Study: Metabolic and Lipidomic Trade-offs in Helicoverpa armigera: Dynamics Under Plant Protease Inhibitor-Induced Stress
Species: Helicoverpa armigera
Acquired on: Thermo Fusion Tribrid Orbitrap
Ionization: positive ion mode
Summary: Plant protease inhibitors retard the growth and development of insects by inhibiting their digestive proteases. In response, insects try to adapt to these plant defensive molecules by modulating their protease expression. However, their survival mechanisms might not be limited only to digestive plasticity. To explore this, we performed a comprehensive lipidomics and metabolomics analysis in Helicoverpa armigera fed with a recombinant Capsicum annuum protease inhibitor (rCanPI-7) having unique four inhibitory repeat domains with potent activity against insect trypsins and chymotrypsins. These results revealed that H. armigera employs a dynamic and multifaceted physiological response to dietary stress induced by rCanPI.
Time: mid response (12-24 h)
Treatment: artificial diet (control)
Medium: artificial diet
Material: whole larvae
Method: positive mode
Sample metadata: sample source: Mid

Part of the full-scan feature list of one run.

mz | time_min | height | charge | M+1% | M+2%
1061.6288 | 13.18 | 7.2e4 | - | - | -
889.6900 | 13.21 | 6.7e5 | 1 | 68 | -
863.6744 | 13.21 | 3.3e5 | 1 | 62 | -
931.6794 | 13.21 | 3.1e5 | 1 | 86 | -
824.6149 | 13.21 | 2.6e5 | 1 | 54 | -
644.5961 | 13.21 | 2.6e5 | 1 | 42 | -
960.8032 | 13.21 | 2.4e5 | - | - | -
659.5584 | 13.21 | 2.0e5 | - | - | -
662.6064 | 13.21 | 1.7e5 | - | - | -
696.6502 | 13.21 | 1.3e5 | - | - | -
828.6484 | 13.24 | 9.7e5 | - | - | -
661.5380 | 13.24 | 5.8e5 | 1 | 46 | -
738.6608 | 13.24 | 5.1e5 | 1 | 49 | -
628.3749 | 13.24 | 4.2e5 | - | - | -
744.5929 | 13.24 | 3.8e5 | 1 | 60 | -
795.6355 | 13.24 | 3.1e5 | 1 | 44 | -
825.6461 | 13.24 | 2.7e5 | - | - | -
647.4097 | 13.24 | 2.7e5 | - | - | -
851.6742 | 13.24 | 1.8e5 | - | - | -
921.7952 | 13.24 | 1.5e5 | - | - | -
830.6565 | 13.24 | 1.3e5 | - | - | -
512.4160 | 13.24 | 1.0e5 | - | - | -
566.8892 | 13.24 | 9.6e4 | - | - | -
697.5756 | 13.24 | 8.7e4 | - | - | -
533.8423 | 13.24 | 8.6e4 | - | - | -
279.1590 | 13.24 | 7.3e4 | - | - | -
882.7769 | 13.27 | 8.3e5 | 1 | 53 | 20
776.6175 | 13.27 | 8.0e5 | 1 | 46 | -
672.5932 | 13.27 | 7.5e5 | 1 | 50 | -
887.7311 | 13.27 | 6.1e5 | 1 | 63 | -
648.4301 | 13.27 | 5.2e5 | - | - | -
763.6605 | 13.27 | 4.9e5 | - | - | -
786.6371 | 13.27 | 4.4e5 | 1 | 56 | -
846.7192 | 13.27 | 4.0e5 | 1 | 63 | -
654.6031 | 13.27 | 3.6e5 | 1 | 44 | -
650.6451 | 13.27 | 2.6e5 | - | - | -
958.8093 | 13.27 | 2.5e5 | - | - | -
703.5628 | 13.27 | 2.4e5 | - | - | -
687.5531 | 13.27 | 2.2e5 | - | - | -
874.7866 | 13.27 | 1.9e5 | - | - | -
856.7038 | 13.27 | 1.9e5 | - | - | -
430.9139 | 13.27 | 1.9e5 | - | - | -
918.7768 | 13.27 | 1.8e5 | 1 | 78 | -
789.6524 | 13.27 | 1.8e5 | - | - | -
693.6232 | 13.27 | 1.7e5 | - | - | -
646.6135 | 13.27 | 1.4e5 | - | - | -
526.4318 | 13.27 | 1.4e5 | - | - | -
685.4362 | 13.27 | 1.4e5 | - | - | -
633.5823 | 13.27 | 1.3e5 | - | - | -
963.7631 | 13.27 | 1.2e5 | - | - | -
708.5123 | 13.27 | 1.1e5 | - | - | -
820.7029 | 13.27 | 1.1e5 | - | - | -
365.1053 | 13.27 | 1.0e5 | - | - | -
362.9262 | 13.27 | 1.0e5 | - | - | -
540.4470 | 13.27 | 1.0e5 | - | - | -
880.7636 | 13.30 | 7.6e5 | 1 | 81 | -
338.3417 | 13.30 | 6.1e5 | 1 | 27 | -
708.6148 | 13.30 | 5.2e5 | 1 | 47 | -
885.7159 | 13.30 | 5.1e5 | 1 | 32 | -
666.6392 | 13.30 | 2.8e5 | 1 | 48 | -
384.3472 | 13.30 | 2.8e5 | - | - | -
807.6364 | 13.30 | 2.7e5 | 1 | 32 | -
680.6186 | 13.30 | 2.6e5 | - | - | -
982.7851 | 13.30 | 2.3e5 | - | - | -
929.7219 | 13.30 | 1.8e5 | - | - | -
927.7061 | 13.30 | 1.8e5 | 1 | 63 | -
650.6084 | 13.30 | 1.5e5 | - | - | -
773.3571 | 13.30 | 1.3e5 | - | - | -
856.7396 | 13.30 | 1.3e5 | - | - | -
903.7061 | 13.30 | 1.1e5 | - | - | -
707.4922 | 13.30 | 1.0e5 | - | - | -
819.6271 | 13.34 | 6.6e5 | 1 | 49 | 12
879.7452 | 13.34 | 4.7e5 | - | - | -
961.8221 | 13.34 | 3.7e5 | 1 | 47 | -
853.7289 | 13.34 | 3.1e5 | 1 | 77 | -
1025.8270 | 13.34 | 1.7e5 | - | - | -
391.2843 | 13.34 | 1.7e5 | - | - | -
842.6875 | 13.34 | 1.1e5 | - | - | -
648.6282 | 13.34 | 9.3e4 | - | - | -
805.6810 | 13.37 | 7.8e5 | 1 | 45 | 15
898.7503 | 13.37 | 4.5e5 | 1 | 51 | -
808.7036 | 13.37 | 3.4e5 | - | - | -
877.6904 | 13.37 | 3.3e5 | 1 | 61 | -
960.8261 | 13.37 | 3.0e5 | - | - | -
724.6252 | 13.37 | 1.6e5 | - | - | -
1008.7995 | 13.37 | 1.4e5 | - | - | -
494.5299 | 13.37 | 1.2e5 | - | - | -
955.7339 | 13.37 | 9.8e4 | 1 | 78 | -
555.8557 | 13.37 | 9.2e4 | - | - | -
715.5468 | 13.40 | 8.2e5 | 1 | 48 | -
832.2414 | 13.40 | 6.7e5 | 1 | 73 | 56
829.6519 | 13.40 | 3.9e5 | - | - | -
625.5774 | 13.40 | 3.4e5 | 1 | 45 | -
663.5325 | 13.40 | 3.3e5 | 1 | 35 | -
783.5351 | 13.40 | 3.1e5 | 1 | 46 | -
839.6748 | 13.40 | 3.0e5 | - | - | -
670.5984 | 13.40 | 2.0e5 | 1 | 41 | -
818.6843 | 13.40 | 1.7e5 | - | - | -
705.5175 | 13.40 | 1.7e5 | - | - | -
772.2748 | 13.40 | 1.6e5 | 1 | 71 | -
636.6301 | 13.40 | 1.1e5 | - | - | -
773.5060 | 13.40 | 8.6e4 | - | - | -
881.6647 | 13.43 | 1.9e5 | 1 | 57 | -
922.8076 | 13.43 | 1.3e5 | 1 | 70 | -
1032.6736 | 13.43 | 1.1e5 | - | - | -
843.7083 | 13.43 | 1.1e5 | - | - | -
919.5083 | 13.43 | 1.1e5 | - | - | -
869.7236 | 13.46 | 7.5e5 | 1 | 59 | -
802.6704 | 13.46 | 3.3e5 | - | - | -
673.5750 | 13.46 | 2.8e5 | - | - | -
696.6145 | 13.46 | 1.3e5 | - | - | -
728.6344 | 13.46 | 8.0e4 | - | - | -
775.6699 | 13.49 | 9.4e5 | 1 | 53 | -
463.1459 | 13.49 | 4.7e5 | - | - | -
1050.8451 | 13.49 | 4.0e5 | 1 | 61 | -
985.7087 | 13.49 | 3.5e5 | - | - | -
926.7807 | 13.49 | 3.0e5 | 1 | 84 | -
293.2110 | 13.49 | 2.2e5 | - | - | -
953.7936 | 13.49 | 2.2e5 | - | - | -
615.4990 | 13.49 | 2.1e5 | - | - | -
228.1935 | 13.49 | 2.1e5 | - | - | -
830.6845 | 13.49 | 2.0e5 | - | - | -
829.6799 | 13.49 | 1.7e5 | - | - | -
638.6452 | 13.49 | 1.7e5 | - | - | -
966.7836 | 13.49 | 1.6e5 | - | - | -
489.3144 | 13.49 | 1.6e5 | - | - | -
634.8767 | 13.49 | 1.6e5 | - | - | -
311.1852 | 13.49 | 1.6e5 | - | - | -
445.2882 | 13.49 | 1.4e5 | - | - | -
228.4440 | 13.49 | 1.4e5 | - | - | -
925.7470 | 13.49 | 1.2e5 | - | - | -
277.2161 | 13.49 | 1.1e5 | - | - | -
1058.6887 | 13.49 | 1.1e5 | - | - | -
577.3670 | 13.49 | 8.6e4 | - | - | -
424.3633 | 13.49 | 8.4e4 | - | - | -
694.6349 | 13.52 | 9.9e5 | 1 | 62 | -
912.7129 | 13.52 | 8.1e5 | - | - | -
912.8199 | 13.52 | 3.8e5 | 1 | 64 | -
228.1899 | 13.52 | 2.7e5 | - | - | -
954.7881 | 13.52 | 2.3e5 | 1 | 52 | -
822.7188 | 13.52 | 2.0e5 | 1 | 53 | -
772.6816 | 13.52 | 2.0e5 | - | - | -
228.4404 | 13.52 | 1.7e5 | - | - | -
975.6802 | 13.52 | 1.2e5 | - | - | -
883.7234 | 13.52 | 1.1e5 | - | - | -
599.8819 | 13.52 | 5.8e4 | - | - | -
912.7244 | 13.55 | 8.9e5 | - | - | -
940.8000 | 13.55 | 6.9e5 | - | - | -
764.6557 | 13.55 | 6.3e5 | - | - | -
848.7348 | 13.55 | 5.3e5 | 1 | 76 | -
912.6983 | 13.55 | 3.0e5 | - | - | -
923.7579 | 13.55 | 2.6e5 | - | - | -
689.5697 | 13.55 | 2.5e5 | 1 | 57 | -
907.6803 | 13.55 | 2.2e5 | 1 | 58 | -
812.6772 | 13.55 | 1.8e5 | 1 | 66 | -
917.6662 | 13.55 | 1.7e5 | - | - | -
766.6623 | 13.55 | 1.1e5 | - | - | -
610.5773 | 13.59 | 2.8e5 | 1 | 41 | -
721.5780 | 13.59 | 2.5e5 | 1 | 41 | -
652.6243 | 13.59 | 2.2e5 | 1 | 40 | -
810.7192 | 13.59 | 2.0e5 | - | - | -
740.6771 | 13.59 | 1.6e5 | 1 | 41 | -
855.7435 | 13.59 | 1.6e5 | - | - | -
832.7392 | 13.59 | 1.2e5 | 1 | 55 | -
858.7550 | 13.59 | 1.1e5 | 1 | 67 | -
226.9514 | 13.59 | 8.6e4 | - | - | -
804.6877 | 13.59 | 7.8e4 | - | - | -
769.6112 | 13.59 | 6.4e4 | - | - | -
628.4997 | 13.59 | 5.8e4 | - | - | -
394.3528 | 13.59 | 5.3e4 | - | - | -
352.8974 | 13.59 | 5.2e4 | - | - | -
710.6300 | 13.62 | 6.2e5 | 1 | 45 | 10
774.6380 | 13.62 | 5.0e5 | 1 | 58 | 16
853.6896 | 13.62 | 1.4e5 | 1 | 62 | -
866.7721 | 13.62 | 8.0e4 | - | - | -
748.6220 | 13.62 | 6.7e4 | - | - | -
624.8479 | 13.62 | 5.4e4 | - | - | -
685.4362 | 13.62 | 5.2e4 | - | - | -
879.7059 | 13.65 | 8.7e5 | 1 | 70 | -
937.8266 | 13.65 | 3.5e5 | 1 | 34 | -
905.7220 | 13.65 | 3.2e5 | 1 | 58 | -
736.6455 | 13.65 | 3.2e5 | 1 | 57 | -
498.9013 | 13.65 | 7.7e4 | - | - | -
896.6837 | 13.65 | 5.2e4 | - | - | -
838.6301 | 13.68 | 3.6e5 | 1 | 57 | -
700.6243 | 13.68 | 2.2e5 | - | - | -
763.6643 | 13.68 | 1.8e5 | - | - | -
846.2929 | 13.68 | 1.5e5 | - | - | -
726.6399 | 13.68 | 1.5e5 | - | - | -
809.6512 | 13.68 | 1.4e5 | 1 | 63 | -
967.7923 | 13.68 | 1.1e5 | 1 | 88 | -
838.6924 | 13.68 | 1.1e5 | - | - | -
682.6351 | 13.68 | 7.9e4 | - | - | -
488.8727 | 13.68 | 7.4e4 | - | - | -
841.6899 | 13.71 | 4.4e5 | 1 | 59 | -
652.6605 | 13.71 | 4.1e5 | 1 | 46 | -
906.2602 | 13.71 | 3.7e5 | 1 | 83 | 57
810.6980 | 13.71 | 3.1e5 | 1 | 60 | -
914.8331 | 13.71 | 3.1e5 | - | - | -
784.6818 | 13.71 | 1.7e5 | 1 | 69 | -
883.6806 | 13.71 | 1.5e5 | - | - | -
963.8422 | 13.71 | 1.3e5 | - | - | -
648.6293 | 13.71 | 4.9e4 | - | - | -
782.6451 | 13.74 | 1.1e6 | 1 | 50 | 17
791.6368 | 13.74 | 6.2e5 | 1 | 27 | -
871.7390 | 13.77 | 9.9e5 | - | - | -
814.6921 | 13.77 | 8.7e5 | 1 | 60 | 17
914.7383 | 13.77 | 8.1e5 | - | - | -
1052.8611 | 13.77 | 3.5e5 | 1 | 79 | -
914.6974 | 13.77 | 3.0e5 | - | - | -
533.3405 | 13.77 | 2.7e5 | 2 | 52 | -
555.3538 | 13.77 | 2.1e5 | - | - | -
708.6505 | 13.77 | 1.9e5 | - | - | -
698.6296 | 13.77 | 1.7e5 | - | - | -
429.0887 | 13.77 | 1.5e5 | - | - | -
423.2749 | 13.77 | 1.3e5 | - | - | -
599.5036 | 13.77 | 9.7e4 | - | - | -
897.7548 | 13.80 | 9.1e5 | - | - | -
909.6954 | 13.80 | 8.8e5 | 1 | 81 | -
940.7981 | 13.80 | 8.4e5 | - | - | -
915.8377 | 13.80 | 5.5e5 | - | - | -
961.7080 | 13.80 | 4.4e5 | 1 | 71 | -
202.0776 | 13.80 | 4.2e5 | - | - | -
228.6936 | 13.80 | 3.5e5 | - | - | -
670.6347 | 13.80 | 3.1e5 | - | - | -
962.8400 | 13.80 | 2.7e5 | - | - | -
1027.8451 | 13.80 | 2.6e5 | 1 | 56 | -
228.6972 | 13.80 | 2.5e5 | - | - | -
750.6608 | 13.80 | 2.4e5 | 1 | 71 | -
222.1898 | 13.80 | 2.3e5 | - | - | -
465.1433 | 13.80 | 2.3e5 | - | - | -
228.9477 | 13.80 | 2.2e5 | - | - | -
228.9442 | 13.80 | 2.2e5 | - | - | -
511.3276 | 13.80 | 2.1e5 | - | - | -
955.8100 | 13.80 | 2.0e5 | 1 | 83 | 70
859.7216 | 13.80 | 1.9e5 | - | - | -
658.5102 | 13.80 | 1.8e5 | - | - | -
635.5977 | 13.80 | 1.7e5 | - | - | -
570.4577 | 13.80 | 1.7e5 | - | - | -
1055.7122 | 13.80 | 1.6e5 | - | - | -
284.3310 | 13.80 | 1.6e5 | - | - | -
222.4406 | 13.80 | 1.5e5 | - | - | -
575.5029 | 13.80 | 1.5e5 | - | - | -
615.4988 | 13.80 | 1.5e5 | - | - | -
222.4437 | 13.80 | 1.5e5 | - | - | -
601.5199 | 13.80 | 1.4e5 | - | - | -
222.1931 | 13.80 | 1.3e5 | - | - | -
696.6870 | 13.80 | 1.2e5 | - | - | -
1010.8154 | 13.80 | 1.2e5 | - | - | -
355.2841 | 13.80 | 1.2e5 | - | - | -
765.6172 | 13.80 | 1.1e5 | - | - | -
866.7240 | 13.83 | 8.1e5 | 1 | 57 | -
696.6504 | 13.83 | 4.1e5 | 1 | 44 | -
987.7249 | 13.83 | 4.1e5 | 1 | 62 | -
914.7121 | 13.83 | 4.1e5 | - | - | -
812.6992 | 13.83 | 2.6e5 | - | - | -
888.7005 | 13.83 | 2.0e5 | - | - | -
1026.8456 | 13.83 | 1.9e5 | - | - | -
824.7343 | 13.83 | 1.1e5 | - | - | -
724.6461 | 13.83 | 1.0e5 | - | - | -
802.6924 | 13.86 | 9.5e5 | 1 | 62 | -
638.6080 | 13.86 | 3.7e5 | - | - | -
840.6878 | 13.86 | 3.6e5 | - | - | -
197.0809 | 13.86 | 3.0e5 | - | - | -
446.1195 | 13.86 | 2.8e5 | - | - | -
977.6944 | 13.86 | 1.6e5 | 1 | 72 | -
914.8807 | 13.86 | 1.5e5 | - | - | -
603.4414 | 13.86 | 1.5e5 | - | - | -
353.2322 | 13.86 | 1.5e5 | - | - | -
956.8294 | 13.86 | 1.4e5 | - | - | -
945.7540 | 13.86 | 1.3e5 | - | - | -
203.1625 | 13.86 | 1.2e5 | - | - | -
1123.6998 | 13.86 | 1.0e5 | - | - | -
906.6224 | 13.86 | 1.0e5 | - | - | -
822.6346 | 13.86 | 9.3e4 | - | - | -
577.4257 | 13.86 | 8.3e4 | - | - | -
741.6588 | 13.86 | 8.3e4 | - | - | -
203.4133 | 13.86 | 8.1e4 | - | - | -
334.3033 | 13.86 | 7.1e4 | - | - | -
840.7071 | 13.89 | 9.0e5 | 1 | 63 | -
897.6953 | 13.89 | 3.3e5 | 1 | 63 | -
777.6797 | 13.89 | 1.8e5 | - | - | -
869.6853 | 13.89 | 1.6e5 | - | - | -
713.5512 | 13.89 | 1.2e5 | - | - | -
599.3801 | 13.89 | 9.8e4 | - | - | -
850.7500 | 13.92 | 9.1e5 | 1 | 52 | 22
881.7218 | 13.92 | 7.7e5 | - | - | -
722.6660 | 13.92 | 7.1e5 | 1 | 42 | 16
833.5851 | 13.92 | 2.3e5 | - | - | -
855.7058 | 13.92 | 1.6e5 | - | - | -
634.5408 | 13.92 | 1.3e5 | - | - | -
645.4878 | 13.92 | 1.0e5 | - | - | -
401.2618 | 13.92 | 8.0e4 | - | - | -
828.7080 | 13.95 | 8.6e5 | 1 | 76 | 21
789.6821 | 13.95 | 6.2e5 | - | - | -
907.7367 | 13.95 | 5.5e5 | 1 | 65 | -
769.6324 | 13.95 | 2.2e5 | - | - | -
946.7704 | 13.95 | 1.6e5 | - | - | -
835.7215 | 13.95 | 1.6e5 | - | - | -
717.6011 | 13.95 | 1.1e5 | - | - | -
833.6624 | 13.95 | 9.6e4 | - | - | -
738.6611 | 13.98 | 9.6e5 | 1 | 41 | -
928.7963 | 13.98 | 6.8e5 | 1 | 58 | -
916.7359 | 13.98 | 5.4e5 | - | - | -
880.7388 | 13.98 | 4.4e5 | - | - | -
868.6799 | 13.98 | 4.0e5 | - | - | -
795.6483 | 13.98 | 2.6e5 | 1 | 44 | -
311.2580 | 13.98 | 2.0e5 | - | - | -
800.7128 | 13.98 | 1.7e5 | 1 | 41 | -
864.6455 | 13.98 | 1.4e5 | 1 | 72 | -
994.8221 | 13.98 | 1.4e5 | - | - | -
831.6963 | 13.98 | 1.3e5 | - | - | -
445.2884 | 13.98 | 1.2e5 | - | - | -
925.0808 | 13.98 | 1.0e5 | - | - | -
834.6668 | 13.98 | 1.0e5 | - | - | -
932.8195 | 13.98 | 9.7e4 | - | - | -
852.7094 | 13.98 | 9.4e4 | - | - | -
873.7752 | 13.98 | 8.4e4 | - | - | -
424.3632 | 13.98 | 8.4e4 | - | - | -
320.2875 | 13.98 | 8.2e4 | - | - | -
316.2118 | 13.98 | 7.3e4 | - | - | -
566.8890 | 13.98 | 5.7e4 | - | - | -
860.7348 | 14.01 | 1.1e6 | 1 | 57 | -
989.7386 | 14.01 | 3.1e5 | 1 | 38 | -
812.7127 | 14.01 | 3.0e5 | 1 | 82 | -
980.2790 | 14.01 | 2.9e5 | 1 | 83 | 84
786.6973 | 14.01 | 2.2e5 | - | - | -
777.6047 | 14.01 | 1.9e5 | - | - | -
958.8222 | 14.01 | 1.6e5 | 1 | 53 | 76
913.7189 | 14.01 | 1.5e5 | - | - | -
882.9478 | 14.01 | 7.1e4 | - | - | -
279.1589 | 14.01 | 5.8e4 | - | - | -
911.7109 | 14.04 | 8.2e5 | - | - | -
937.7270 | 14.04 | 7.5e5 | 1 | 52 | -
890.8338 | 14.04 | 6.1e5 | - | - | -
918.7552 | 14.04 | 4.2e5 | - | - | -
963.7221 | 14.04 | 3.0e5 | 1 | 61 | -
229.1973 | 14.04 | 2.7e5 | - | - | -
222.6937 | 14.04 | 2.7e5 | - | - | -
754.6707 | 14.04 | 2.3e5 | 1 | 71 | -
1054.8773 | 14.04 | 2.2e5 | 1 | 87 | -
1028.8614 | 14.04 | 2.0e5 | 1 | 61 | -
229.4481 | 14.04 | 1.8e5 | - | - | -
222.9445 | 14.04 | 1.6e5 | - | - | -
222.6972 | 14.04 | 1.5e5 | - | - | -
885.6958 | 14.04 | 1.4e5 | - | - | -
953.6965 | 14.04 | 1.4e5 | - | - | -
890.8625 | 14.04 | 1.3e5 | - | - | -
891.7161 | 14.04 | 1.2e5 | - | - | -
859.6810 | 14.04 | 1.0e5 | - | - | -
872.7711 | 14.04 | 9.0e4 | - | - | -
710.6667 | 14.04 | 6.4e4 | - | - | -
819.6541 | 14.04 | 6.3e4 | - | - | -
847.6791 | 14.07 | 9.9e5 | 1 | 64 | -
894.7943 | 14.07 | 8.2e5 | - | - | -
726.6608 | 14.07 | 1.8e5 | 1 | 43 | -
229.2010 | 14.07 | 1.5e5 | - | - | -
511.8293 | 14.07 | 1.4e5 | - | - | -
979.7106 | 14.07 | 9.7e4 | 1 | 84 | -
556.4423 | 14.07 | 7.7e4 | - | - | -
617.5147 | 14.10 | 1.8e5 | - | - | -
969.8229 | 14.10 | 1.8e5 | - | - | -
916.8806 | 14.10 | 1.3e5 | - | - | -
1020.8410 | 14.10 | 7.6e4 | - | - | -
467.8029 | 14.10 | 6.7e4 | - | - | -
845.7326 | 14.13 | 6.7e5 | 1 | 21 | -
752.6765 | 14.13 | 5.0e5 | 1 | 52 | -
912.7147 | 14.13 | 3.9e5 | - | - | -
957.8245 | 14.13 | 1.9e5 | - | - | -
312.1651 | 14.13 | 1.1e5 | - | - | -
1035.6863 | 14.13 | 1.1e5 | - | - | -
956.7719 | 14.13 | 8.9e4 | - | - | -
772.6230 | 14.13 | 8.5e4 | - | - | -
223.9409 | 14.13 | 7.9e4 | - | - | -
716.5230 | 14.13 | 7.5e4 | - | - | -
593.5983 | 14.13 | 7.1e4 | - | - | -
591.4990 | 14.13 | 6.5e4 | - | - | -
217.1836 | 14.13 | 6.4e4 | - | - | -
852.7674 | 14.16 | 4.5e5 | 1 | 60 | -
947.7675 | 14.16 | 3.7e5 | 1 | 41 | -
967.6984 | 14.16 | 3.7e5 | 1 | 70 | -
223.6870 | 14.16 | 2.0e5 | - | - | -
872.7523 | 14.16 | 1.8e5 | - | - | -
801.6861 | 14.16 | 1.8e5 | - | - | -
1134.6950 | 14.16 | 1.6e5 | - | - | -
223.9376 | 14.16 | 1.3e5 | - | - | -
223.6904 | 14.16 | 1.3e5 | - | - | -
680.6921 | 14.16 | 1.3e5 | - | - | -
766.7281 | 14.16 | 1.1e5 | - | - | -
452.3946 | 14.16 | 7.5e4 | - | - | -
835.6797 | 14.19 | 8.2e5 | 1 | 60 | -
909.7505 | 14.19 | 3.7e5 | - | - | -
910.7512 | 14.19 | 3.6e5 | 1 | 52 | -
915.6848 | 14.19 | 3.6e5 | 1 | 71 | -
809.6649 | 14.19 | 3.2e5 | 1 | 43 | -
655.5702 | 14.19 | 1.7e5 | - | - | -
958.8446 | 14.19 | 1.7e5 | - | - | -
984.8596 | 14.19 | 1.4e5 | - | - | -
854.4567 | 14.19 | 1.1e5 | - | - | -
537.5356 | 14.19 | 1.1e5 | - | - | -
